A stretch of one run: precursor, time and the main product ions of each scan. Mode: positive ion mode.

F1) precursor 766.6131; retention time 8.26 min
135.119,60|147.116,41|149.133,33|173.140,35|175.150,40
317.207,88|335.222,146|369.352,360|370.358,50|383.362,100
397.382,1000|398.384,50|399.406,33|449.367,82|464.316,45
465.357,83|466.365,190|467.330,86|467.371,276|468.385,42
475.379,130|492.377,95|493.375,325|521.419,32|563.451,33
577.517,866|603.524,34|604.541,55|605.540,112|713.592,147
713.620,44|717.536,99|731.609,417|749.567,38|749.599,90
749.628,101

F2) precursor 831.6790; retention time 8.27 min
59.063,23|175.151,6|184.075,43|293.213,7|369.347,14
398.386,6|533.401,10|575.504,7|576.504,17|604.536,7
650.629,7|651.645,56|668.666,29|669.662,69|669.702,7
796.662,122|814.626,40|831.677,1000

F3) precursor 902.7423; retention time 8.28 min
184.074,22|275.202,9|277.217,16|313.278,8|465.359,10
487.337,9|489.351,9|491.371,15|505.388,17|531.408,16
573.483,95|575.501,30|585.474,10|587.467,61|589.478,55
591.501,13|603.454,10|605.470,11|611.465,65|613.477,74
615.493,7|629.478,29|727.579,8|743.575,55|753.596,14
767.616,17|771.606,8|783.606,9|785.633,8|815.698,126
849.692,62|867.698,239|884.727,17|885.705,49|885.743,10
902.737,1000

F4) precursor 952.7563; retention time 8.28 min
307.210,9|313.274,7|325.220,6|337.273,6|369.348,6
473.327,14|513.356,6|531.391,7|573.483,7|575.497,136
577.506,13|589.479,21|591.496,10|599.498,16|601.516,18
613.480,17|615.494,18|623.497,26|631.479,6|635.476,15
637.478,27|643.461,9|653.488,8|655.483,6|661.460,6
661.491,21|711.567,12|717.574,7|729.572,7|793.584,14
809.611,8|899.708,128|917.721,181|934.753,16|935.721,57
952.747,1000

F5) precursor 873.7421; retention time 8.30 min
184.074,148|578.526,23|600.433,22|815.699,1000|856.667,27

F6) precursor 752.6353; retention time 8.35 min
369.352,135|383.367,65|397.383,19|398.386,33|399.390,21
453.356,237|479.372,418|551.502,16|577.518,217|591.536,11
605.548,12|699.596,16|717.584,28|735.608,34|752.637,1000

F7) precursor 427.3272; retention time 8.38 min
162.950,164|185.109,97|410.422,203|418.322,58|427.330,1000

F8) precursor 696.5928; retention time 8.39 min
135.117,21|147.118,26|161.134,34|243.214,21|259.246,23
275.203,24|277.218,26|287.278,30|293.210,63|295.227,26
367.336,121|369.352,1000|385.347,22|581.544,32|632.639,29
643.556,24|661.549,152|679.435,23|679.562,40|679.593,24
696.586,839

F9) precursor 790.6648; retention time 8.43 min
88.113,60|184.073,46|313.279,8|339.288,9|369.356,10
397.376,7|489.354,13|491.372,146|493.381,15|517.387,338
577.515,78|603.534,18|773.629,315|790.657,1000

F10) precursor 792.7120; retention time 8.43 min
88.113,423|184.074,31|369.350,64|370.351,29|491.374,48
492.372,41|493.388,1000|495.401,158|518.395,139|519.401,532
521.435,31|575.503,171|577.514,92|578.521,49|579.527,35
603.533,315|617.562,28|631.560,37|774.593,28|774.636,34
775.638,367|790.099,54

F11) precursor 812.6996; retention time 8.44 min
184.073,26|264.269,219|282.279,26|602.623,22|614.621,125
616.636,25|632.631,516|650.642,64|794.685,1000|812.691,566

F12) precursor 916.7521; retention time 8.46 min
184.072,150|369.349,51|489.365,40|519.405,42|549.483,85
551.503,44|563.495,43|575.501,258|577.505,99|585.484,52
587.499,35|587.514,66|589.492,41|601.471,83|601.497,65
603.503,85|611.468,69|613.476,191|615.494,68|619.447,41
625.480,39|643.429,39|643.453,134|757.602,155|759.618,61
781.638,75|797.622,37|815.697,182|829.712,1000|863.666,35
863.694,167|881.648,54|881.709,583|898.703,63|899.691,284
899.734,94

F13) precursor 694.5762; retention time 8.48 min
147.119,25|149.134,22|161.132,34|201.166,30|215.178,25
217.196,21|259.238,32|285.260,19|287.269,29|291.197,124
293.206,36|309.202,156|367.337,102|369.351,890|407.252,22
579.532,712|631.618,35|653.289,44|677.547,169|694.573,1000

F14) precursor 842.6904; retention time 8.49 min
175.114,26|184.073,319|185.077,35|191.141,31|195.039,25
233.153,21|337.274,22|369.353,26|479.377,30|543.404,365
545.417,337|549.479,27|551.498,35|569.420,288|571.434,22
575.503,288|576.507,27|577.507,55|580.470,29|601.516,147
601.555,33|782.517,21|782.561,34|782.657,53|807.643,41
824.743,52|825.658,1000

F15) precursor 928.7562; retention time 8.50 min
277.217,12|293.211,12|294.214,12|491.372,44|493.390,8
531.402,50|533.421,10|551.495,12|575.505,20|577.519,23
589.483,22|599.504,108|600.505,34|601.511,77|611.467,37
613.481,81|615.498,21|617.513,8|628.463,10|629.475,53
630.478,88|631.485,120|633.495,11|637.478,29|655.485,7
753.608,7|769.595,16|771.611,22|779.620,8|793.637,25
811.635,21|875.711,107|893.719,207|910.746,11|911.724,91
928.753,1000

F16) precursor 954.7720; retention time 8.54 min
307.205,10|339.290,7|475.341,7|573.489,9|575.504,32
576.507,27|577.517,228|578.519,7|589.480,12|599.500,11
601.516,18|603.524,15|615.497,28|619.467,12|625.518,28
635.464,6|637.486,42|639.486,14|639.504,7|645.479,9
657.516,7|662.484,7|663.496,60|767.628,7|769.590,7
771.608,8|795.608,17|805.625,10|819.643,15|837.657,9
901.726,194|909.720,16|919.735,274|936.773,16|937.743,50
954.771,1000

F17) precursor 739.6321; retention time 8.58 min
59.063,74|135.116,12|147.117,15|157.122,11|161.133,18
229.194,8|243.210,15|244.212,8|260.247,10|368.342,8
369.352,337|370.355,405|371.363,9|606.554,11|704.570,22
722.583,15|739.630,1000

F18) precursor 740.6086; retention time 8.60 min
59.064,430|147.118,66|149.134,30|161.132,48|162.140,37
175.147,43|176.155,32|189.165,34|229.196,31|288.277,30
336.228,36|350.332,35|361.279,36|369.351,663|370.355,1000
371.359,549|439.343,119|467.366,126|579.531,100|607.556,46
705.574,85|738.227,55

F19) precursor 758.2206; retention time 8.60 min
147.065,13|149.045,11|184.073,24|207.032,7|221.084,27
225.041,5|267.000,7|281.052,126|295.102,8|299.062,32
326.967,11|341.017,74|355.072,53|359.027,12|369.350,11
415.038,45|429.090,78|503.105,138|741.192,12|758.223,1000

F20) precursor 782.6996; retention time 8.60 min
88.115,157|102.129,959|184.073,1000|203.178,45|215.179,40
333.175,49|351.175,87|367.337,52|369.352,882|370.348,64
371.349,52|397.387,261|453.317,58|467.408,39|481.348,89
481.389,163|483.358,69|483.398,114|508.401,112|509.361,66
509.398,182|523.477,82|551.508,79|565.448,64|579.533,141
593.540,71|599.513,33|606.566,33|607.557,370|669.558,35
687.567,144|722.611,48|723.492,158|747.572,146|747.633,217
765.638,87

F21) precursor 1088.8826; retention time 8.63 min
277.214,22|295.226,100|369.352,777|663.570,172|681.583,39
698.604,1000|1028.748,21

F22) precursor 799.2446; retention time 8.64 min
59.062,117|102.127,30|119.024,7|149.022,83|150.025,25
165.164,12|167.042,18|184.072,27|261.142,15|279.161,46
279.175,15|280.168,10|370.359,6|391.029,18|391.287,270
392.287,211|408.307,19|437.319,26|481.340,7|543.401,29
739.557,25|790.559,9|796.736,17|797.139,17|799.250,1000

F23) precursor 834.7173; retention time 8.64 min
88.113,24|184.076,46|243.212,37|261.222,94|369.353,62
517.421,35|521.456,162|535.398,297|537.420,45|543.437,62
545.453,121|547.481,46|563.459,22|571.465,146|573.488,26
589.480,28|599.499,41|603.532,144|633.563,29|747.615,25
776.625,124|781.664,94|799.676,1000|817.664,40|817.698,36
831.971,47

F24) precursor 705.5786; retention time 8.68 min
135.118,10|147.119,17|161.134,16|175.147,12|189.164,10
233.226,12|243.210,18|257.226,12|259.241,10|287.269,10
301.212,13|301.224,14|319.226,25|335.220,25|336.226,33
337.236,123|369.351,469|370.354,60|371.356,14|670.582,11
687.560,14|688.582,10|703.309,15|705.578,1000

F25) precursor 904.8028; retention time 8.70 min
277.216,74|293.211,79|294.214,63|313.274,38|467.371,241
491.372,278|493.384,45|505.389,41|507.403,231|531.403,312
533.419,40|575.502,1000|576.504,226|577.509,308|587.467,86
589.481,344|604.466,65|605.469,159|606.478,230|607.483,278
613.480,602|615.495,58|629.475,70|630.479,289|631.484,419
632.495,63|633.498,92|729.599,44|745.593,45|747.611,51
769.631,132|787.643,64|851.709,308|869.718,853|886.747,35
887.722,249

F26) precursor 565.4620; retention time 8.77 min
135.125,32|243.212,129|369.350,1000|397.381,715

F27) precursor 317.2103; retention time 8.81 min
77.042,8|98.974,9|121.095,10|131.088,51|135.082,42
149.094,55|151.112,33|173.097,12|183.112,36|185.089,24
201.128,38|225.129,54|233.153,109|239.200,28|256.966,355
281.195,45|299.196,139|299.223,15|317.208,1000

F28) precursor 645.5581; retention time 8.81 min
135.120,21|147.118,13|149.135,12|161.129,18|163.147,20
171.117,10|175.146,8|215.179,20|217.198,12|219.212,23
262.247,10|277.211,26|280.262,7|327.222,7|345.162,11
363.312,34|367.334,23|369.353,330|370.358,8|383.215,12
437.340,17|589.370,36|627.556,20|645.555,1000

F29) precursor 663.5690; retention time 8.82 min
135.118,14|147.121,10|151.147,10|161.133,20|175.146,14
215.183,10|243.210,21|262.250,32|263.256,35|273.190,11
277.216,48|279.232,13|295.229,32|327.298,12|365.318,16
367.331,48|369.351,385|370.359,21|371.358,12|381.353,12
383.291,11|385.311,16|451.427,21|491.463,44|495.265,29
547.472,27|549.470,65|551.332,25|563.479,24|607.383,10
607.395,40|627.558,22|627.607,14|645.556,179|645.632,153
663.568,1000

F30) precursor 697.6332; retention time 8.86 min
147.117,23|161.132,27|293.212,118|294.215,75|311.222,105
312.226,76|369.352,692|370.356,1000|680.569,192

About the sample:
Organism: Rattus norvegicus
Study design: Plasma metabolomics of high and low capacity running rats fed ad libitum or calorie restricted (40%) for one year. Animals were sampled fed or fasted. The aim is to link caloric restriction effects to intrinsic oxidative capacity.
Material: plasma
Genotype: low capacity runner
Treatment: ad libitum feeding
Method: reversed phase LC-QTOF
Feeding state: Fed
Time: 52 weeks of diet
Title: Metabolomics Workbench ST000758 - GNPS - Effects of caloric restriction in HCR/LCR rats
